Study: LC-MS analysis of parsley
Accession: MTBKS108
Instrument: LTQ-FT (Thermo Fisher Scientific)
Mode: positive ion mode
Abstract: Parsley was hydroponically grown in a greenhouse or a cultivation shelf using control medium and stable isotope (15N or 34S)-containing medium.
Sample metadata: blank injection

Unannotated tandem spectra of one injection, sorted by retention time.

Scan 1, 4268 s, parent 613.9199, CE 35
20-100%: [518.514,596.368,553.201,567.532,595.601,543.728,585.783,426.466,533.649,539.491,555.277,365.218,564.211,355.346,353.046,394.986,259.065,466.222,371.035,425.426,423.283,325.371,439.229,538.029,509.520,297.307,251.232,549.440]

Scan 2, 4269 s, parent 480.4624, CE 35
20-100%: [463.122,462.247,420.185,461.062,439.974,439.064,434.219,423.368,379.320,279.207,364.203]
5-20%: [335.019,205.184,225.117,437.054,297.132,295.253,409.446,147.036,413.203,417.201,451.763,376.668,217.249,152.817,249.183,354.348,334.380]

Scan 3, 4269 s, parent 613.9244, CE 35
20-100%: [525.261,595.394,594.547,325.206,426.276,327.250,381.289,261.229,481.324,357.676,596.269,553.440,407.256,450.296,427.418,369.212]
5-20%: [470.187,387.098,441.520,408.228,465.209,581.497,482.310,370.219,383.351,255.213,295.034,425.209]

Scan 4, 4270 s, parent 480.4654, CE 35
20-100%: [463.301,462.398,444.356]
5-20%: [350.138,434.216,325.184,445.337,419.055,341.054,309.024,453.212,436.446,379.059,364.162,417.011,457.180,415.993,351.295,304.106,267.808,266.040,293.313,423.356,361.409,425.709,433.081,478.841,228.137]

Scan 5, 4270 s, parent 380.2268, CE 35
20-100%: [362.161,363.248]
5-20%: [286.342,334.301,338.974,306.943,344.856,358.719,213.871,114.082,371.211,344.198,292.989,193.130,321.689,365.060,282.269]
0-5%: [137.163,242.257,313.991,141.127,336.388,351.390,252.102,193.933,269.141,124.090,250.183]

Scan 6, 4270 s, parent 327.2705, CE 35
20-100%: [311.155,252.903,255.079]
5-20%: [250.994,283.190,197.231,312.237,297.222,287.785,174.818,294.134,320.671]
0-5%: [215.123,237.125,180.922,201.147,187.155,228.989,271.328,250.189,301.349,239.131,183.223,279.000,293.161,136.895,240.898,249.200]

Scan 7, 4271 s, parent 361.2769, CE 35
20-100%: [343.198]
5-20%: [344.157,325.169,326.110,298.234,284.775]
0-5%: [259.261,163.099,307.267,158.806,260.947,331.378,169.006,226.272,207.116,247.220,145.053,118.886,315.208,173.078,190.005]

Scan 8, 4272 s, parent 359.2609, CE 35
20-100%: [341.220]
5-20%: [342.397,349.975,211.045,263.037,317.665]
0-5%: [251.247,269.280,275.251,271.117,224.978,295.947,323.135]

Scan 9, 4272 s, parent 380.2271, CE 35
20-100%: [361.982,362.947,340.207]
5-20%: [338.086,334.094,288.022,307.240,339.065,211.219,174.910,190.101,323.273,193.137,375.224,297.166,348.293,210.201,197.061,153.010,316.228,366.312]
0-5%: [345.120,280.268,140.890,322.025,199.119,317.295,119.072]

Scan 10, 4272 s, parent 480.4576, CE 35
20-100%: [462.383,367.113,463.315,419.706,297.371,308.963,444.528,422.286,434.240,349.939,366.381,437.249,347.210,392.451,380.435]
5-20%: [323.210,445.198,353.956,164.135,301.218,465.220,250.055,442.213,280.184,381.965,251.980,282.254,405.385]

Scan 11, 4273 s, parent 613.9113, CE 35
20-100%: [595.331,549.297,414.276,525.290,366.026,567.432,305.297,383.195,253.170,483.337,356.038,281.054,295.223,434.450,231.079,181.103,407.447,279.275,455.237,596.495,541.553,313.356,309.351,433.331,500.223,426.436,320.895,515.540]

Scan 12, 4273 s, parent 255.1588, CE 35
20-100%: [195.041,237.177]
5-20%: [130.108,219.091]
0-5%: [139.099,199.108,191.059,183.099]
